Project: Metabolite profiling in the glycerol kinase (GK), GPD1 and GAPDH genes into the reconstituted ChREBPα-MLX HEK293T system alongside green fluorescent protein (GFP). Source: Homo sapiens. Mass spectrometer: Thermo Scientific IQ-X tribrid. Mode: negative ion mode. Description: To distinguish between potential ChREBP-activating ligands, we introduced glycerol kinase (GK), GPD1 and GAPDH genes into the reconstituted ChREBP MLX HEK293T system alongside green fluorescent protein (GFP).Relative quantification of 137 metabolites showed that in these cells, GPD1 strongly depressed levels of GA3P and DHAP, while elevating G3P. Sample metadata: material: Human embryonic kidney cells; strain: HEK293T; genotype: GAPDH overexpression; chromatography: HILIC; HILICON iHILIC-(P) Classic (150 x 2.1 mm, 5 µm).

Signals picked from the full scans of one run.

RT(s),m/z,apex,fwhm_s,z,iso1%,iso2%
666,121.029,9.2e4,258,1,8,-
666,102.020,7.1e4,68,-,-,-
666,95.980,5.4e4,53,-,-,-
666,100.985,3.9e4,96,-,-,-
666,235.953,3.7e4,24,-,-,-
666,115.040,3.2e4,280,-,-,-
666,125.900,1.6e4,19,-,-,-
666,95.986,1.3e4,140,-,-,-
668,112.985,1.8e5,44,-,-,-
668,98.025,1.6e5,43,-,-,-
668,96.009,9.5e4,156,1,3,-
668,80.965,9.2e4,257,-,-,-
668,208.934,7.9e4,29,-,-,-
668,94.993,6.5e4,11,-,-,-
668,126.031,4.7e4,19,-,-,-
668,210.931,3.0e4,29,-,-,-
668,88.004,2.2e4,286,-,-,-
668,94.030,2.0e4,260,-,-,-
668,71.014,1.8e4,255,-,-,-
668,286.911,1.8e4,28,-,-,-
668,178.843,1.6e4,16,-,-,-
670,272.883,5.4e4,29,-,-,-
670,195.905,4.8e4,31,-,-,-
670,176.843,2.4e4,16,-,-,-
670,117.928,1.7e4,31,-,-,-
670,180.840,1.4e4,16,-,-,-
670,196.903,1.3e4,31,-,-,-
671,134.894,6.4e4,34,-,-,-
671,136.891,2.1e4,34,-,-,-
678,102.019,5.8e4,34,-,-,-
678,192.911,1.6e4,29,-,-,-
678,209.009,1.6e4,8,-,-,-
678,172.025,1.3e4,8,-,-,-
679,126.905,1.2e5,45,-,-,-
679,94.993,6.1e4,16,-,-,-
679,126.031,4.0e4,10,-,-,-
679,102.056,3.9e4,47,-,-,-
679,96.977,3.0e4,35,-,-,-
679,132.868,2.3e4,16,-,-,-
679,94.983,1.9e4,24,-,-,-
681,112.937,1.1e5,8,-,-,-
686,172.958,1.1e5,29,-,-,-
686,126.031,4.2e4,19,-,-,-
686,154.947,2.9e4,29,-,-,-
686,232.924,1.9e4,34,-,-,-
686,220.887,1.6e4,32,-,-,-
686,236.861,1.5e4,29,-,-,-
686,116.900,1.5e4,26,-,-,-
688,121.041,7.2e4,10,-,-,-
691,131.082,1.5e5,8,1,5,-
691,473.038,4.2e4,8,-,-,-
691,236.015,2.6e4,10,-,-,-
691,204.034,2.4e4,10,-,-,-
691,170.997,2.2e4,36,-,-,-
694,76.988,1.3e5,14,-,-,-
694,85.004,5.1e4,250,-,-,-
694,192.023,5.0e4,14,1,22,-
694,253.809,3.7e4,11,-,-,-
694,106.041,2.4e4,6,-,-,-
694,129.019,1.9e4,21,-,-,-
694,220.147,1.8e4,12,-,-,-
696,342.044,7.1e4,12,1,10,-
696,173.009,6.5e4,11,-,-,-
696,320.084,5.5e4,11,-,-,-
696,701.068,1.8e4,11,-,-,-
696,258.062,1.5e4,11,-,-,-
697,216.051,1.9e5,9,1,8,-
697,641.131,1.7e5,6,1,29,-
697,679.087,1.1e5,8,1,29,14
697,128.527,9.6e4,9,-,-,-
697,146.046,9.3e4,9,-,-,-
697,284.041,8.2e4,11,1,11,-
697,172.061,6.4e4,9,-,-,-
697,663.112,6.2e4,8,1,23,-
697,80.015,4.6e4,11,-,-,-
697,80.017,3.5e4,11,-,-,-
697,86.025,3.5e4,244,-,-,-
697,137.532,3.4e4,9,-,-,-
697,75.513,3.4e4,11,-,-,-
697,424.036,2.9e4,11,-,-,-
697,75.514,2.6e4,11,-,-,-
697,380.029,2.4e4,9,-,-,-
697,586.217,1.8e4,8,-,-,-
697,210.992,1.6e4,8,-,-,-
697,150.522,1.4e4,9,-,-,-
697,107.522,1.4e4,9,-,-,-
699,419.987,1.0e5,11,1,19,-
699,302.077,1.9e4,9,-,-,-
699,320.027,1.2e4,6,-,-,-
700,358.018,1.4e5,12,1,14,6
700,112.986,1.4e5,12,-,-,-
700,110.025,1.3e5,11,1,5,-
700,320.079,4.3e4,9,-,-,-
700,196.061,3.4e4,11,-,-,-
700,302.067,2.7e4,11,-,-,-
700,320.090,2.6e4,9,-,-,-
700,717.042,2.0e4,11,-,-,-
700,395.974,1.9e4,8,-,-,-
700,89.021,1.9e4,21,-,-,-
700,739.023,1.3e4,9,-,-,-
